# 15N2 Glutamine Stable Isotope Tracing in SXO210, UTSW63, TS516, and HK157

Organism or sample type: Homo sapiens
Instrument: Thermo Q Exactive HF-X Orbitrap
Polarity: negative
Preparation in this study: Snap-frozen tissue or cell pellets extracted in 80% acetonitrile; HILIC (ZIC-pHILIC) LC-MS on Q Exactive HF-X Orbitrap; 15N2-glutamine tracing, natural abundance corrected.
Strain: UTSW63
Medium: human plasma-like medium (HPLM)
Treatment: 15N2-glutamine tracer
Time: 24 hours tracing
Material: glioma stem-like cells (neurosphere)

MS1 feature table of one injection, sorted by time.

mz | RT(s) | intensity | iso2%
99.045 | 326 | 3.1e4 | -
118.969 | 327 | 8.6e4 | -
248.057 | 327 | 8.0e4 | -
276.943 | 327 | 3.9e4 | -
286.973 | 328 | 1.2e5 | -
222.936 | 328 | 5.6e4 | -
408.911 | 328 | 4.2e4 | -
131.071 | 328 | 3.6e4 | -
140.986 | 329 | 1.6e5 | -
163.072 | 329 | 6.6e4 | -
223.093 | 329 | 3.7e4 | -
217.029 | 329 | 3.5e4 | -
141.026 | 330 | 3.3e4 | -
141.048 | 332 | 1.7e5 | -
400.867 | 332 | 6.8e4 | -
302.947 | 333 | 1.9e5 | -
178.051 | 333 | 1.5e5 | -
230.051 | 333 | 1.0e5 | -
132.012 | 333 | 7.9e4 | -
222.030 | 333 | 7.8e4 | -
212.078 | 333 | 7.3e4 | -
214.015 | 333 | 3.3e4 | -
141.007 | 333 | 3.1e4 | -
246.074 | 334 | 3.6e5 | -
249.049 | 334 | 2.5e5 | -
262.048 | 334 | 8.9e4 | -
204.064 | 334 | 6.4e4 | -
236.918 | 335 | 1.7e5 | -
176.983 | 335 | 1.2e5 | -
265.023 | 335 | 6.3e4 | -
83.025 | 336 | 4.1e4 | -
466.896 | 337 | 5.8e4 | -
263.958 | 337 | 3.1e4 | -
368.919 | 339 | 1.1e5 | -
203.023 | 339 | 9.8e4 | -
231.038 | 340 | 3.2e4 | -
215.065 | 341 | 1.7e5 | -
188.046 | 341 | 5.1e4 | -
131.084 | 342 | 1.7e5 | -
267.073 | 342 | 6.5e4 | -
170.080 | 342 | 6.1e4 | -
352.938 | 342 | 6.0e4 | -
176.092 | 342 | 5.8e4 | -
212.080 | 342 | 5.0e4 | -
424.886 | 342 | 4.8e4 | -
124.974 | 342 | 4.5e4 | -
119.059 | 342 | 4.4e4 | -
272.098 | 342 | 4.3e4 | -
374.920 | 342 | 3.8e4 | -
390.894 | 342 | 3.7e4 | -
113.061 | 342 | 3.0e4 | -
212.090 | 343 | 3.5e5 | -
228.064 | 343 | 8.6e4 | -
450.922 | 343 | 4.5e4 | -
184.983 | 343 | 3.3e4 | -
280.927 | 343 | 3.1e4 | -
300.106 | 344 | 1.4e5 | -
146.082 | 344 | 6.8e4 | -
322.088 | 344 | 4.6e4 | -
316.080 | 344 | 3.9e4 | -
303.081 | 346 | 4.2e4 | -
158.126 | 346 | 3.5e4 | -
161.045 | 346 | 3.2e4 | -
181.009 | 347 | 3.1e5 | -
240.085 | 347 | 6.7e4 | -
352.945 | 347 | 4.8e4 | -
127.998 | 347 | 3.5e4 | -
338.062 | 347 | 3.0e4 | -
318.921 | 348 | 1.8e5 | -
166.018 | 349 | 6.0e5 | 8
196.983 | 349 | 8.0e4 | -
212.028 | 349 | 3.6e4 | -
320.919 | 349 | 3.1e4 | -
149.994 | 350 | 6.3e4 | -
564.873 | 350 | 3.6e4 | -
130.051 | 351 | 1.6e5 | -
145.050 | 351 | 7.0e4 | -
212.016 | 351 | 5.1e4 | -
416.898 | 351 | 4.9e4 | -
135.045 | 351 | 4.2e4 | -
144.992 | 351 | 3.5e4 | -
157.999 | 353 | 3.3e4 | -
215.065 | 354 | 7.1e4 | -
141.013 | 355 | 1.1e5 | -
119.059 | 355 | 6.9e4 | -
157.027 | 355 | 4.9e4 | -
115.003 | 356 | 1.1e5 | -
119.031 | 356 | 4.1e4 | -
141.025 | 356 | 3.6e4 | -
199.134 | 356 | 3.1e4 | -
141.047 | 357 | 1.9e5 | -
131.084 | 357 | 8.0e4 | -
321.896 | 357 | 7.6e4 | -
126.905 | 357 | 4.1e4 | -
212.987 | 357 | 3.7e4 | -
161.944 | 357 | 3.1e4 | -
148.970 | 358 | 1.1e5 | -
164.938 | 358 | 9.2e4 | -
305.922 | 358 | 7.6e4 | -
224.844 | 358 | 6.4e4 | -
181.050 | 358 | 4.8e4 | -
429.935 | 358 | 3.8e4 | -
239.893 | 358 | 3.8e4 | -
347.932 | 360 | 1.1e5 | -
363.906 | 360 | 8.8e4 | -
219.977 | 360 | 7.9e4 | -
249.955 | 360 | 7.1e4 | -
331.958 | 360 | 6.9e4 | -
281.903 | 360 | 6.7e4 | -
147.963 | 360 | 6.4e4 | -
224.846 | 360 | 5.6e4 | -
183.984 | 360 | 5.2e4 | -
350.907 | 360 | 4.7e4 | -
445.909 | 360 | 4.1e4 | -
403.899 | 360 | 3.9e4 | -
259.010 | 360 | 3.9e4 | -
223.919 | 360 | 3.4e4 | -
273.076 | 360 | 3.1e4 | -
103.040 | 361 | 1.9e5 | -
203.023 | 361 | 1.7e5 | -
265.929 | 361 | 1.3e5 | -
157.970 | 361 | 8.0e4 | -
156.963 | 361 | 6.4e4 | -
184.981 | 361 | 6.1e4 | -
286.003 | 361 | 4.3e4 | -
284.878 | 361 | 3.9e4 | -
209.976 | 361 | 3.7e4 | -
159.965 | 362 | 9.7e4 | -
204.000 | 362 | 6.6e4 | -
363.964 | 362 | 4.2e4 | -
289.948 | 362 | 3.8e4 | -
101.981 | 363 | 1.4e5 | -
334.969 | 363 | 3.3e4 | -
99.045 | 363 | 3.2e4 | -
135.921 | 363 | 3.1e4 | -
158.126 | 364 | 3.3e4 | -
140.985 | 365 | 2.0e5 | -
225.064 | 369 | 1.2e5 | -
323.041 | 369 | 5.9e4 | -
105.019 | 369 | 5.2e4 | -
307.067 | 369 | 4.9e4 | -
89.023 | 370 | 3.1e5 | -
140.986 | 370 | 1.9e5 | -
285.085 | 370 | 9.6e4 | -
160.061 | 370 | 7.3e4 | -
241.038 | 370 | 6.7e4 | -
116.050 | 370 | 5.3e4 | -
156.955 | 370 | 4.5e4 | -
119.011 | 370 | 4.5e4 | -
101.079 | 370 | 3.2e4 | -
141.048 | 371 | 2.0e5 | -
171.015 | 371 | 1.3e5 | -
129.017 | 371 | 9.3e4 | -
290.986 | 371 | 8.9e4 | -
89.027 | 371 | 7.9e4 | -
211.020 | 371 | 7.5e4 | -
212.079 | 371 | 5.7e4 | -
157.027 | 371 | 5.0e4 | -
125.025 | 371 | 4.7e4 | -
372.989 | 371 | 3.6e4 | -
306.960 | 371 | 3.5e4 | -
141.007 | 371 | 3.4e4 | -
189.976 | 371 | 3.3e4 | -
89.024 | 372 | 6.1e5 | 16
89.040 | 372 | 5.3e5 | -
89.008 | 372 | 3.2e5 | -
148.043 | 372 | 2.4e5 | -
201.038 | 372 | 1.9e5 | -
186.045 | 372 | 1.5e5 | -
174.002 | 372 | 1.4e5 | -
187.001 | 372 | 1.4e5 | -
230.046 | 372 | 1.1e5 | -
89.026 | 372 | 1.1e5 | -
89.021 | 372 | 1.0e5 | -
233.021 | 372 | 9.6e4 | -
275.012 | 372 | 7.5e4 | -
247.013 | 372 | 7.3e4 | -
115.021 | 372 | 5.6e4 | -
157.011 | 372 | 5.5e4 | -
301.059 | 372 | 5.5e4 | -
226.994 | 372 | 5.3e4 | -
313.039 | 372 | 5.2e4 | -
146.983 | 372 | 5.2e4 | -
208.983 | 372 | 4.9e4 | -
141.025 | 372 | 4.1e4 | -
374.968 | 372 | 3.9e4 | -
217.012 | 372 | 3.8e4 | -
158.995 | 372 | 3.4e4 | -
297.243 | 372 | 3.4e4 | -
335.021 | 372 | 3.1e4 | -
231.036 | 374 | 6.8e4 | -
292.965 | 374 | 6.2e4 | -
193.009 | 374 | 5.4e4 | -
112.040 | 374 | 4.4e4 | -
116.928 | 374 | 4.1e4 | -
548.956 | 374 | 3.5e4 | -
133.031 | 374 | 3.4e4 | -
237.992 | 374 | 3.3e4 | -
87.047 | 374 | 3.0e4 | -
122.022 | 375 | 7.5e4 | -
151.026 | 375 | 5.1e4 | -
121.039 | 376 | 4.1e4 | -
173.056 | 377 | 7.3e4 | -
99.006 | 378 | 3.4e5 | -
143.021 | 378 | 1.1e5 | -
384.951 | 378 | 9.9e4 | -
376.906 | 378 | 5.7e4 | -
466.953 | 378 | 4.8e4 | -
320.913 | 378 | 3.8e4 | -
344.958 | 380 | 2.5e5 | -
158.989 | 380 | 2.3e5 | -
110.036 | 380 | 2.2e5 | -
458.909 | 380 | 5.0e4 | -
264.953 | 380 | 4.2e4 | -
203.029 | 380 | 3.9e4 | -
606.941 | 380 | 3.8e4 | -
338.998 | 380 | 3.6e4 | -
362.930 | 380 | 3.2e4 | -
236.992 | 381 | 2.2e5 | -
238.994 | 381 | 1.1e5 | -
463.009 | 381 | 5.2e4 | -
124.973 | 381 | 5.2e4 | -
540.912 | 381 | 3.8e4 | -
280.927 | 381 | 3.2e4 | -
351.038 | 381 | 3.2e4 | -
334.895 | 382 | 6.4e4 | -
256.995 | 382 | 4.9e4 | -
584.948 | 382 | 3.5e4 | -
360.932 | 383 | 1.8e5 | -
141.020 | 383 | 1.0e5 | -
132.982 | 383 | 4.5e4 | -
229.134 | 383 | 3.6e4 | -
254.948 | 383 | 3.5e4 | -
307.112 | 384 | 1.1e5 | -
400.924 | 384 | 9.1e4 | -
119.011 | 384 | 5.7e4 | -
299.002 | 384 | 4.7e4 | -
352.104 | 384 | 3.4e4 | -
152.002 | 385 | 6.6e4 | -
224.845 | 385 | 6.5e4 | -
368.976 | 385 | 5.2e4 | -
141.008 | 385 | 4.6e4 | -
498.901 | 385 | 4.4e4 | -
548.899 | 385 | 3.9e4 | -
262.955 | 387 | 4.3e5 | -
328.984 | 387 | 1.6e5 | -
141.014 | 387 | 1.0e5 | -
318.995 | 387 | 5.2e4 | -
396.983 | 387 | 3.5e4 | -
580.904 | 387 | 3.3e4 | -
114.056 | 388 | 4.1e5 | -
246.981 | 388 | 3.0e5 | -
141.013 | 388 | 1.1e5 | -
482.927 | 388 | 6.0e4 | -
482.870 | 388 | 4.7e4 | -
294.903 | 388 | 3.8e4 | -
294.960 | 388 | 3.5e4 | -
141.048 | 389 | 2.0e5 | -
278.929 | 389 | 1.8e5 | -
198.038 | 389 | 1.1e5 | -
201.013 | 389 | 1.1e5 | -
74.025 | 389 | 1.0e5 | -
157.028 | 389 | 5.0e4 | -
416.972 | 389 | 4.6e4 | -
101.080 | 389 | 3.3e4 | -
299.006 | 390 | 1.0e5 | -
140.985 | 391 | 1.7e5 | -
138.031 | 391 | 3.7e4 | -
169.030 | 391 | 3.2e4 | -
115.053 | 392 | 4.7e5 | -
199.033 | 392 | 3.1e5 | -
198.074 | 392 | 1.6e5 | -
256.067 | 392 | 1.2e5 | -
172.014 | 392 | 8.3e4 | -
251.101 | 392 | 7.4e4 | -
141.021 | 392 | 5.1e4 | -
200.030 | 392 | 4.7e4 | -
272.045 | 392 | 4.1e4 | -
151.061 | 394 | 6.0e5 | -
196.072 | 394 | 2.2e5 | -
197.056 | 394 | 8.3e4 | -
117.068 | 394 | 5.3e4 | -
156.007 | 394 | 5.1e4 | -
211.965 | 394 | 4.9e4 | -
215.007 | 394 | 4.7e4 | -
154.048 | 394 | 4.4e4 | -
338.070 | 394 | 4.4e4 | -
214.048 | 394 | 3.4e4 | -
155.009 | 395 | 9.1e4 | -
114.033 | 395 | 6.0e4 | -
201.049 | 395 | 5.3e4 | -
182.043 | 395 | 4.2e4 | -
105.019 | 396 | 3.8e5 | -
264.913 | 397 | 3.7e4 | -
147.066 | 398 | 2.0e5 | -
210.038 | 398 | 1.3e5 | -
128.959 | 398 | 1.2e5 | -
213.013 | 398 | 1.0e5 | -
172.994 | 398 | 9.1e4 | -
211.035 | 398 | 8.8e4 | -
214.010 | 398 | 7.3e4 | -
150.017 | 398 | 7.0e4 | -
188.971 | 398 | 5.6e4 | -
151.014 | 398 | 4.5e4 | -
160.976 | 398 | 4.3e4 | -
212.028 | 398 | 3.0e4 | -
142.975 | 399 | 5.8e5 | -
112.985 | 399 | 5.1e5 | -
187.009 | 399 | 3.6e5 | 16
91.003 | 399 | 2.7e5 | -
140.986 | 399 | 2.4e5 | -
202.987 | 399 | 2.3e5 | -
248.939 | 399 | 6.9e4 | -
269.013 | 399 | 5.7e4 | -
256.086 | 399 | 5.3e4 | -
209.010 | 399 | 4.3e4 | -
105.019 | 401 | 2.9e5 | -
84.991 | 401 | 4.5e4 | -
330.942 | 401 | 4.4e4 | -
222.976 | 401 | 4.1e4 | -
144.973 | 401 | 3.9e4 | -
305.078 | 402 | 1.1e5 | -
166.993 | 402 | 5.2e4 | -
188.010 | 402 | 5.1e4 | -
297.047 | 402 | 5.0e4 | -
321.052 | 402 | 4.3e4 | -
127.027 | 402 | 3.5e4 | -
322.069 | 403 | 3.4e5 | -
335.068 | 403 | 2.5e5 | -
295.050 | 403 | 1.9e5 | -
338.043 | 403 | 1.5e5 | -
497.172 | 403 | 1.5e5 | -
341.076 | 403 | 1.1e5 | -
401.097 | 403 | 8.1e4 | -
357.050 | 403 | 6.7e4 | -
257.057 | 403 | 6.6e4 | -
423.079 | 403 | 6.4e4 | -
513.145 | 403 | 6.1e4 | -
128.004 | 403 | 6.0e4 | -
397.042 | 403 | 5.4e4 | -
521.056 | 403 | 5.3e4 | -
238.088 | 403 | 4.4e4 | -
311.024 | 403 | 4.0e4 | -
505.082 | 403 | 3.6e4 | -
413.016 | 403 | 3.1e4 | -
275.047 | 404 | 2.4e5 | -
224.844 | 404 | 6.2e4 | -
439.053 | 404 | 6.0e4 | -
417.071 | 404 | 5.8e4 | -
379.103 | 404 | 3.6e4 | -
461.106 | 404 | 3.2e4 | -
79.957 | 404 | 3.1e4 | -
237.158 | 405 | 1.1e5 | -
157.994 | 406 | 1.6e5 | -
254.948 | 406 | 3.5e4 | -
359.014 | 406 | 3.3e4 | -
254.968 | 406 | 3.1e4 | -
101.024 | 408 | 2.8e5 | -
223.020 | 408 | 2.7e5 | -
203.023 | 408 | 2.4e5 | -
174.992 | 408 | 2.0e5 | -
212.079 | 408 | 5.1e4 | -
285.026 | 408 | 4.0e4 | -
269.212 | 408 | 3.6e4 | -
502.947 | 408 | 3.6e4 | -
159.077 | 409 | 1.2e5 | -
238.989 | 409 | 4.3e4 | -
584.948 | 409 | 3.2e4 | -
202.026 | 410 | 1.9e5 | -
156.955 | 410 | 4.9e4 | -
220.119 | 410 | 3.8e4 | -
416.972 | 410 | 3.6e4 | -
400.998 | 410 | 3.5e4 | -
338.998 | 410 | 3.2e4 | -
237.992 | 410 | 3.1e4 | -
365.031 | 411 | 1.0e5 | -
447.034 | 411 | 5.8e4 | -
141.008 | 411 | 4.0e4 | -
381.005 | 411 | 3.9e4 | -
146.046 | 412 | 3.9e5 | -
141.014 | 412 | 1.1e5 | -
299.006 | 412 | 1.1e5 | -
426.961 | 412 | 1.1e5 | -
141.020 | 412 | 9.9e4 | -
278.986 | 412 | 9.7e4 | -
442.935 | 412 | 9.4e4 | -
305.023 | 412 | 9.2e4 | -
403.000 | 412 | 5.8e4 | -
387.026 | 412 | 5.5e4 | -
463.009 | 412 | 5.1e4 | -
396.983 | 412 | 4.1e4 | -
141.026 | 412 | 4.0e4 | -
508.964 | 412 | 3.9e4 | -
374.920 | 412 | 3.6e4 | -
564.931 | 412 | 3.5e4 | -
263.012 | 413 | 1.2e5 | -
360.989 | 413 | 1.0e5 | -
345.015 | 413 | 9.3e4 | -
524.938 | 413 | 6.4e4 | -
442.992 | 413 | 6.3e4 | -
